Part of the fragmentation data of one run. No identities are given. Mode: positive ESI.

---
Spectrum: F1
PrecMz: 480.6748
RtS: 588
mass_to_charge: [147.1194,170.1882,242.2762,245.0715,290.9232,343.1363,411.1133,477.3766,479.0125]
y: [100,66,66,79,89,70,74,81,72]

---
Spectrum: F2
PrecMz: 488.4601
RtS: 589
mass_to_charge: [226.9486,263.2278,296.2277,352.6999,364.7775,374.8902,477.3418,478.3248,485.3388,485.8649,486.3607,486.4352,486.5073,488.4554]
y: [38,30,37,50,29,27,100,31,21,31,33,43,25,27]

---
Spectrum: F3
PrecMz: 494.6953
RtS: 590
mass_to_charge: [173.1051,220.9436,226.8710,226.9498,240.2581,242.2840,243.2868,267.9781,270.3213,294.9414,297.8565,299.2247,301.8150,347.2210,358.8998,362.9238,363.3159,369.1606,380.8424,381.2968,383.3393,385.8717,425.1415,430.1441,434.8985,491.5256,492.3200,492.5439]
y: [16,15,18,100,18,17,17,22,28,20,17,15,18,19,18,13,15,15,15,39,15,18,18,17,21,15,15,78]

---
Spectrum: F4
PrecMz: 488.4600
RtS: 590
mass_to_charge: [226.9523,243.1100,265.1585,268.9660,290.9571,313.1253,313.1746,336.7533,357.1454,361.6832,365.0321,378.7989,400.3329,423.1822,477.8288,481.2508,485.3503,485.5185,485.8649]
y: [67,78,67,74,80,65,98,76,78,100,65,93,69,72,80,65,69,96,69]

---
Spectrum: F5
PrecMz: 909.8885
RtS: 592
mass_to_charge: [97.0697,160.1049,173.1181,226.9518,232.8982,265.1682,288.9214,337.2134,362.9246,366.2343,368.0680,430.9077,433.9529,462.9758,498.8931,539.3494,546.7028,553.2166,702.8676,709.4691,770.8666,774.7667,777.4494,782.5339,839.4982,905.5165,907.4574,907.5086]
y: [38,31,34,100,31,31,29,30,44,36,32,55,34,34,34,36,36,29,47,58,43,31,42,31,41,30,44,39]

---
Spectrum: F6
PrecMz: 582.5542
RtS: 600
mass_to_charge: [135.0531,158.9670,214.1710,226.9488,226.9736,238.9068,244.8324,247.8647,282.3011,285.3044,294.9355,308.8911,374.1712,407.8613,431.9216,439.2884,470.8536,472.1021,514.8004,521.5806,522.3398,570.7784,579.2709,579.3524,579.9272,580.4136,580.6246,582.5474]
y: [50,50,92,100,55,46,51,53,61,58,47,49,64,51,63,49,68,61,51,46,46,50,47,49,58,63,54,47]

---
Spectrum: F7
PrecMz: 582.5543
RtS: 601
mass_to_charge: [171.0569,226.9599,301.2150,368.7912,374.9416,378.9126,446.9259,447.3950,447.9027,448.2665,485.3405,491.2937,519.3115,574.3303,580.1096,580.4307,580.6344]
y: [68,74,75,72,68,72,62,66,58,89,83,70,75,100,100,98,70]

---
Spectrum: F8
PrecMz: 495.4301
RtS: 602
mass_to_charge: [120.0291,158.9643,174.9005,226.9509,228.7482,240.1997,251.2399,270.3091,270.3385,288.9213,302.0297,330.8973,360.1829,362.9273,375.1680,387.0259,427.2115,430.9124,445.9977,472.1531,472.6764,475.3144,478.8214,486.0102,491.7953,492.5523,493.5555,493.6023]
y: [12,30,12,100,17,15,13,14,12,14,12,12,14,32,16,15,13,21,17,13,12,13,12,12,11,35,14,15]

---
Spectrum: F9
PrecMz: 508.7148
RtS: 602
mass_to_charge: [128.9543,168.0382,226.9499,250.9214,254.2956,256.2570,258.2995,284.2965,290.8013,294.9417,305.0107,306.1411,312.0352,315.1746,326.8920,355.2945,356.2252,371.1652,373.1205,414.7768,439.1471,446.7502,465.1710,485.8216,495.3049]
y: [40,52,41,38,52,51,38,100,47,49,64,49,48,41,45,42,43,77,47,47,59,38,48,60,59]

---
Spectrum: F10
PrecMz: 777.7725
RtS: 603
mass_to_charge: [135.0575,158.9600,161.1314,208.1024,226.9501,277.7326,305.2032,308.1426,327.0827,334.2281,340.8774,367.3169,420.8896,422.8839,472.9056,482.9315,491.3630,502.8122,510.8547,514.3346,575.0634,643.9982,693.1257,709.4911,763.9894,766.0586,775.1276,775.8822]
y: [67,63,64,66,77,57,57,70,73,56,100,54,57,57,61,69,57,64,96,59,67,57,59,70,64,80,57,84]

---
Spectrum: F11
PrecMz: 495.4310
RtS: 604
mass_to_charge: [158.9624,173.1545,204.1597,209.1651,220.9312,226.9516,241.9846,242.2924,243.2863,270.3134,271.3151,283.0959,288.9194,289.9053,294.9476,297.7288,305.1418,359.0159,385.4137,430.9092,456.4905,481.9335,487.0136,489.7926,490.8147,493.2218,493.5576,493.5912]
y: [20,21,19,23,30,100,21,25,23,30,23,25,27,20,21,19,19,21,22,25,23,23,29,21,22,27,32,27]

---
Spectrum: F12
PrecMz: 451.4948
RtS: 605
mass_to_charge: [95.0803,181.0177,226.9643,263.1239,269.8667,270.1479,313.1035,356.1564,371.1541,381.3037,387.1538,409.9594,411.0437,412.9944,413.2680,424.0370,431.2332,447.1777,449.1848]
y: [40,42,32,33,31,31,40,34,31,31,34,46,39,34,100,35,42,31,30]

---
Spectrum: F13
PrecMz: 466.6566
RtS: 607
mass_to_charge: [158.9638,226.9486,254.1395,291.0280,301.2135,320.8757,346.1901,353.1031,410.7739,420.8681,442.3401,458.9683,463.2990,463.4292,463.7034,463.7726,464.2720,464.5306]
y: [100,46,55,58,54,46,45,59,59,55,53,50,56,45,49,48,64,44]

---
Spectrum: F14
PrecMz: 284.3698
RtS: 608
mass_to_charge: [69.0145,78.0813,98.0996,103.0902,111.1127,117.9302,141.9527,149.0028,169.9415,171.0482,196.9692,202.8656,217.1035,241.8858,244.8532,256.1704,261.8831,265.2457,266.2869,282.3066]
y: [74,85,71,100,69,61,69,90,77,59,61,89,57,71,80,79,71,57,74,85]

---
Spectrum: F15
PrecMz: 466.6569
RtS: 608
mass_to_charge: [158.9588,222.9440,226.9487,242.2788,243.2834,244.7971,252.8693,256.2564,265.9590,297.9798,323.9840,384.1183,398.2570,399.0702,465.0197]
y: [96,89,96,57,100,72,80,91,65,65,67,72,68,98,96]

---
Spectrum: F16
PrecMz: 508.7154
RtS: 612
mass_to_charge: [220.9370,226.9502,256.2998,294.3260,306.8936,308.8843,335.2572,350.8705,371.1886,381.7934,439.1469,442.8629,453.7839,458.1541,471.7884,474.0470,489.7748,492.5465,506.5588]
y: [31,100,26,38,62,35,27,26,27,34,22,35,28,30,30,28,32,29,28]

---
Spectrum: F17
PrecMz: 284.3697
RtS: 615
mass_to_charge: [44.9154,97.1050,111.1173,139.1058,163.1279,210.9243,243.9014,255.1334,261.8881,266.2798,266.3096,269.7232,273.8200,282.2766]
y: [87,88,71,71,85,71,90,90,88,79,100,75,96,81]

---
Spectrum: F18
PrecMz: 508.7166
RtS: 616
mass_to_charge: [142.0593,155.0596,190.8793,226.9528,226.9936,243.1592,256.3009,270.3153,284.3092,306.8994,324.0663,324.8117,325.1847,331.8635,357.2878,369.7949,371.1621,439.7703,442.7502,454.1685,459.8553,467.1674,469.3114,471.7931,488.3232,505.8135,506.6064,507.1613]
y: [53,50,70,51,83,64,54,59,68,100,55,53,63,62,54,51,51,68,55,51,66,62,54,53,58,54,57,53]

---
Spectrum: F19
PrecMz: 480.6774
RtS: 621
mass_to_charge: [147.8366,220.9368,228.2659,247.8161,252.8564,329.2403,411.1321,449.3804,450.8114,456.4772,464.5167,475.1171,478.5145]
y: [100,61,68,66,86,73,83,98,64,73,66,61,64]

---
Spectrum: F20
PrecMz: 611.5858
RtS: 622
mass_to_charge: [75.8798,115.1100,193.0151,200.8692,214.1579,273.7007,277.1347,282.2858,286.8167,336.9218,405.8439,418.7920,443.8593,456.8355,459.7774,482.7498,527.3137,568.3575,576.3707,589.3765,602.6663,603.7071,605.7198,608.0021,608.3750,608.9592,609.0917,609.4659]
y: [70,70,75,83,58,61,73,73,59,82,61,58,72,96,75,70,63,63,100,69,85,77,75,69,69,76,68,93]

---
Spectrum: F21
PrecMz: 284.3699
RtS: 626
mass_to_charge: [111.1173,135.1173,216.9189,223.2114,247.1624,247.2406,249.0931,262.8983,269.7264]
y: [51,53,100,66,49,57,44,48,51]

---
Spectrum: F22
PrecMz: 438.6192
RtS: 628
mass_to_charge: [116.0557,158.9638,214.2458,215.2664,216.9189,242.2852,283.0526,288.8834,301.1686,311.9255,331.2549,366.4053,371.1622,374.8897,417.9914]
y: [58,57,57,100,69,58,97,55,60,80,77,55,63,58,60]

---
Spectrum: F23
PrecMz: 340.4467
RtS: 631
mass_to_charge: [151.1478,238.1008,254.2855,271.3137,297.9008,301.1548,338.3451,338.9272]
y: [48,52,38,39,38,52,100,51]

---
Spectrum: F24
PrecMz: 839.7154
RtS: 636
mass_to_charge: [158.9647,226.9507,226.9989,228.9666,230.9973,237.1523,275.1937,281.8946,327.8838,362.9245,375.2507,430.9124,468.7972,498.9045,566.8934,583.2509,585.2408,593.3902,628.9063,634.8796,702.8577,704.9738,770.8530,771.9193,806.0532,806.2792,826.8073,827.5588]
y: [21,100,12,13,12,15,13,11,13,41,16,62,12,17,58,65,14,11,12,28,77,12,17,12,12,13,22,14]

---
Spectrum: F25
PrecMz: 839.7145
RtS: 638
mass_to_charge: [158.9635,221.1440,221.9407,226.9484,227.9581,228.9534,259.1626,301.2143,306.6902,346.2346,362.9276,378.2443,379.2937,430.9156,498.9033,508.8737,566.8898,567.8931,583.2568,584.2546,634.8855,702.8651,724.8303,770.8384,801.5250,806.0773,815.1409,837.5673]
y: [16,11,10,100,11,10,11,12,10,10,17,11,11,34,13,9,31,9,34,17,32,34,10,13,9,11,10,15]

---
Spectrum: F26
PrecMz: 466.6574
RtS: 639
mass_to_charge: [202.1094,226.9454,227.9507,243.9447,270.9759,297.7906,329.1685,342.2001,350.8594,358.8199,379.1002,388.8587,394.9323,399.1823,400.8377,401.8063,402.2292,405.2676,406.6587,410.9914,463.7844,464.2645,464.5130,464.7833,465.1442]
y: [56,44,49,44,46,43,47,49,54,44,53,56,47,48,56,46,64,69,74,43,44,49,100,74,46]

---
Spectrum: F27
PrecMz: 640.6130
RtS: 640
mass_to_charge: [158.9651,173.1571,218.0631,226.9503,283.2599,289.2046,300.9820,362.9323,371.2195,384.2585,404.9033,406.9838,423.2469,430.9055,506.9416,507.1474,541.6614,563.3586,576.8667,606.3952,629.2324,630.4557,631.4953,637.5630,637.9561,638.0000,638.4644,638.9621]
y: [33,44,34,100,31,36,32,42,41,38,32,30,30,40,30,36,31,35,37,41,34,38,33,45,62,41,41,30]

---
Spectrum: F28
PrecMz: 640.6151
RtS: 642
mass_to_charge: [153.0001,158.9662,171.0975,173.1492,226.9464,227.1193,227.9597,233.1802,271.1528,310.9245,311.3211,329.1540,362.9283,368.9687,423.0462,442.8671,501.2413,503.0872,540.8557,611.4421,620.4697,625.9921,628.9976,633.6268,637.5450,637.9664,638.0016,638.9810]
y: [47,53,63,45,68,46,100,52,58,49,44,45,46,52,62,65,49,48,45,47,61,47,52,48,56,60,47,47]

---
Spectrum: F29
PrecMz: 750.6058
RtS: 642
mass_to_charge: [154.0898,158.9638,199.1278,226.9485,243.9403,287.1846,319.1705,375.2400,442.9299,454.7789,481.3178,494.5677,516.2795,533.3672,550.5278,583.8790,637.8207,655.3610,685.4274,709.3774,710.3827,711.3815,712.3798,713.3826,720.8862,746.8470,746.9194,747.8492]
y: [8,7,9,26,9,8,11,8,9,9,8,14,8,7,7,8,9,7,13,100,28,46,14,10,8,11,8,9]

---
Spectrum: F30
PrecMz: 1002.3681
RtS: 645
mass_to_charge: [220.9463,226.9486,252.8789,281.2847,320.8631,337.9334,362.9347,388.8553,403.0242,430.9140,494.5662,495.5676,499.9066,523.5944,566.9182,567.9040,583.3703,592.5319,703.8833,712.3599,796.7761,865.5179,885.0903,890.7107,936.2841,938.7087,939.6380,957.8061]
y: [5,16,5,4,5,4,11,4,5,12,100,43,4,4,4,5,5,6,6,5,5,7,4,6,5,4,4,5]

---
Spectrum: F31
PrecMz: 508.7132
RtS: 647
mass_to_charge: [158.9637,226.9516,227.9868,255.2808,256.2648,257.2638,268.3003,277.1817,284.2905,285.3045,294.9375,306.8927,321.2856,342.7010,352.8264,371.1568,387.8159,413.2616,439.1615,443.1606,451.5052,451.5475,481.5058,490.0130,505.3392,505.8044,505.9745,506.5471]
y: [34,69,34,35,100,30,30,40,63,39,36,31,35,30,35,32,34,30,44,33,36,32,33,46,36,33,32,76]

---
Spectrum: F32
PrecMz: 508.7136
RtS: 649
mass_to_charge: [104.0257,177.1149,226.9455,242.2576,256.2624,256.9100,264.8929,270.3103,270.3382,284.2907,285.3035,306.9041,341.3621,359.3296,371.1607,408.2419,439.1555,442.1314,442.8666,448.1932,453.7742,460.1888,471.7920,482.7910,495.3885,504.7766,506.5273,506.5605]
y: [28,29,39,30,100,29,26,25,23,36,28,26,26,24,40,30,49,24,26,24,22,23,22,26,37,26,36,43]

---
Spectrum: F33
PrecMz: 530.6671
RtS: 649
mass_to_charge: [158.9651,184.8907,215.8099,225.0316,226.9504,242.9238,254.7587,310.3150,362.9307,394.8856,406.7879,447.2165,470.2565,473.3292,497.4321,527.4196,528.5378,528.5837,528.8610]
y: [25,21,20,21,100,23,20,24,16,25,25,20,31,20,23,21,18,24,26]

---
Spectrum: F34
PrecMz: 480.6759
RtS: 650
mass_to_charge: [163.0690,214.2517,228.2725,240.2763,254.2842,257.2639,284.3261,284.8061,303.2059,315.8454,343.1286,368.8468,414.2169,414.2696,414.8773,427.6672,437.0293,441.2887,442.2984,447.0714,459.1774,477.1370]
y: [65,57,74,54,100,63,71,56,57,69,91,54,57,51,51,54,72,69,66,44,65,53]

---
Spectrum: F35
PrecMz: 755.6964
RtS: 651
mass_to_charge: [149.0053,158.9664,226.9504,230.1521,268.9559,289.2014,332.8938,352.8079,430.7670,431.2213,469.2771,518.4388,629.4525,691.9567,707.0645,709.9879,710.3808,711.3796,712.3839,712.6943,713.3873,717.9875,718.2185,718.7091,743.5133,753.4161,753.4984,754.0989]
y: [7,13,16,7,6,7,7,6,6,6,6,7,6,7,7,6,23,100,63,7,21,6,7,7,6,11,6,6]

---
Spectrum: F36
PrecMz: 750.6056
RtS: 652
mass_to_charge: [158.9645,226.9487,693.3491,695.3462,709.3788,710.3822,710.4778,711.3791,712.3817,747.8387]
y: [4,5,7,4,100,49,5,60,21,4]

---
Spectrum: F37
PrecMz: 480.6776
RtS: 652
mass_to_charge: [116.0556,175.1790,255.2825,256.2689,270.3245,304.8916,315.1276,344.9291,365.4077,368.9916,395.1221,399.4607,441.3002,465.3798,477.3321,478.3180]
y: [70,56,60,62,68,73,89,100,67,60,68,67,54,68,56,71]

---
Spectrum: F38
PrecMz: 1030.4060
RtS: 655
mass_to_charge: [97.0951,158.9675,200.9572,226.9508,227.9599,242.9267,294.9288,305.1769,352.8938,354.8850,362.9250,363.0311,372.1672,431.7875,435.1678,510.5533,522.5954,523.6011,524.6064,602.1844,608.8528,704.8600,757.4518,769.0059,876.3157,880.7623,896.7954,959.7309]
y: [7,7,8,19,7,8,7,7,11,9,7,7,7,7,7,7,100,47,17,7,7,8,7,7,7,8,10,8]

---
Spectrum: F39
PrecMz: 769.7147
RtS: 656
mass_to_charge: [158.9629,218.1601,226.9518,325.8739,362.9251,363.9342,399.2660,428.7786,430.8287,430.9104,498.9035,532.8393,540.3472,566.8851,634.8732,641.0914,702.8583,703.8699,706.5087,707.2069,732.4825,733.1611,754.7488,755.0040,756.3074,765.5099,766.0289,767.1968]
y: [11,13,100,11,28,10,11,14,12,22,18,9,10,12,26,10,31,13,9,10,10,9,11,10,9,9,10,11]

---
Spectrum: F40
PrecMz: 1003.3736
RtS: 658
mass_to_charge: [226.9511,345.0446,362.9308,430.9135,431.9205,494.5649,495.5723,496.5694,522.5967,702.8627,728.7766,810.7980,839.5138,1001.7388]
y: [20,4,7,5,7,100,25,20,9,5,4,4,5,4]

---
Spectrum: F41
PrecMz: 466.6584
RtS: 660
mass_to_charge: [119.0827,158.9673,193.0824,226.9521,228.9648,239.1524,294.2143,296.3682,302.3443,331.9766,350.2271,399.1954,419.0505,462.3386,463.2717,464.5228]
y: [64,68,50,46,50,60,51,64,72,64,50,61,56,54,72,100]

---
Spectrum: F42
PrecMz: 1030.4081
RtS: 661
mass_to_charge: [137.0599,158.9622,184.8497,226.9518,284.9131,301.2003,321.1427,335.0313,348.8831,354.9670,386.9502,389.1961,418.8578,420.7914,465.2122,494.5668,498.9497,522.5966,523.5967,524.6078,565.2036,588.5516,598.9460,780.3407,945.3145,964.7134,983.9911,1010.7144]
y: [7,7,6,20,8,11,7,6,7,7,6,6,8,7,10,11,7,100,49,11,9,7,7,7,9,8,7,6]

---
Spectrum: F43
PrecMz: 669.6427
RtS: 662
mass_to_charge: [101.0936,124.0907,125.1368,158.9642,214.2687,226.9533,231.1941,272.2084,362.9242,362.9734,372.3506,399.2042,430.9091,432.9217,498.2029,498.8935,501.9626,536.6848,566.8850,582.1680,587.1232,611.5742,666.2440,666.9965,667.2098,667.6030,667.7051,668.0999]
y: [29,40,28,57,25,100,28,35,57,30,26,25,38,26,24,45,31,25,26,24,26,26,25,44,30,29,25,41]

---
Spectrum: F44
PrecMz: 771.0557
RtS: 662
mass_to_charge: [158.9620,226.9509,227.9547,346.7417,362.9254,369.9052,393.2689,402.7635,430.9112,439.2730,473.0725,498.9003,499.9117,517.3419,525.8437,555.3601,566.8824,567.8919,570.3849,665.4202,681.6984,692.5570,732.7289,732.9713,749.4818,754.7523,767.5332,769.5040]
y: [38,100,15,11,22,12,10,12,42,10,13,27,12,11,11,12,17,11,13,12,10,12,18,11,10,11,11,28]

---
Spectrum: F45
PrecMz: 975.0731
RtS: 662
mass_to_charge: [132.9884,158.9610,158.9961,211.0856,226.9496,226.9871,292.9517,362.9267,389.2546,402.7835,430.9070,455.3047,464.5211,470.0867,472.8992,494.5589,498.9075,591.3879,701.8242,702.8604,726.1837,770.8511,838.8271,839.4900,839.8306,840.4915,873.8240,971.8200]
y: [9,15,8,8,100,14,8,26,8,9,16,8,13,8,8,18,13,9,10,34,9,23,21,20,8,13,9,8]

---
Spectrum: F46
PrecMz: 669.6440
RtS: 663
mass_to_charge: [150.0925,158.9648,174.1768,226.9508,242.9292,292.1893,311.2836,332.8203,333.3033,347.7390,362.9256,379.9252,387.2707,395.8891,430.9151,432.4771,432.9324,438.9560,498.9015,505.8929,577.8743,593.8773,620.2052,647.7825,666.5468,666.9630,667.5042,667.6003]
y: [16,23,17,100,15,17,17,15,17,20,47,21,16,17,36,19,17,16,18,15,16,17,19,16,16,16,16,26]

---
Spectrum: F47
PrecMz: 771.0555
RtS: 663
mass_to_charge: [158.9651,226.9512,231.0852,257.8380,261.1070,345.1551,362.9259,417.0094,430.9101,473.0668,494.5634,498.9030,566.8943,605.1698,634.8741,702.8612,732.7394,753.9002,754.9987,755.2556,757.2911,758.2715,767.4923,767.5513,769.0068,769.0646,769.2647,769.5110]
y: [52,100,14,14,13,19,24,13,37,14,17,62,19,15,14,22,14,15,14,14,12,13,13,16,20,13,13,12]

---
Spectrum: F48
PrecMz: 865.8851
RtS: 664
mass_to_charge: [158.9642,184.8846,185.0497,201.1062,217.0824,226.9515,284.9262,294.1925,294.9403,317.2215,362.9226,369.2013,375.2480,388.8502,389.8638,456.8300,498.8871,524.8282,632.5195,746.4127,751.0621,772.7493,797.5579,812.3590,857.5262,862.9125,863.5736,864.2222]
y: [27,27,32,34,32,100,26,35,25,30,48,27,30,43,25,28,28,29,26,26,28,28,25,26,32,27,25,34]

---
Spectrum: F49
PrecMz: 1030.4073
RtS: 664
mass_to_charge: [226.9524,265.9713,325.0154,362.9164,405.4031,430.9204,457.8341,465.7224,521.3409,522.5984,523.5982,523.8380,524.6044,539.4122,586.9061,634.0015,651.8857,692.8187,733.3159,762.5730,775.4840,780.5120,865.0471,908.8273,925.5121,986.4567,1026.7803,1028.2659]
y: [32,6,6,15,7,6,6,7,5,100,49,7,5,6,6,6,5,7,7,6,5,6,6,8,5,6,8,7]

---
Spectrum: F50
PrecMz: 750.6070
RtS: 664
mass_to_charge: [693.3459,709.3804,710.3842,711.3818,712.3829,713.3910]
y: [6,100,46,55,20,6]

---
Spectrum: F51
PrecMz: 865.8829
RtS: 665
mass_to_charge: [158.9654,161.1156,200.9512,203.1544,226.9519,252.8815,320.8650,362.9258,363.8460,430.9044,478.3974,498.9052,510.3335,522.5915,534.3483,566.8856,571.4027,579.3442,583.2513,590.9481,609.2643,660.7976,728.4492,816.8119,817.5228,832.0365,861.9960,863.6207]
y: [23,28,28,24,100,50,26,34,28,22,22,35,24,22,24,30,23,22,27,23,29,30,23,23,27,26,26,27]

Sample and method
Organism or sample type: Cyanobacteria
MS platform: maXis
Preparation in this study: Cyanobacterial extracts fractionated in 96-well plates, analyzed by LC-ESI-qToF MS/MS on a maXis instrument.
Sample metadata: method: LC-ESI-qToF MS/MS, maXis
Project: Cyanobacteria
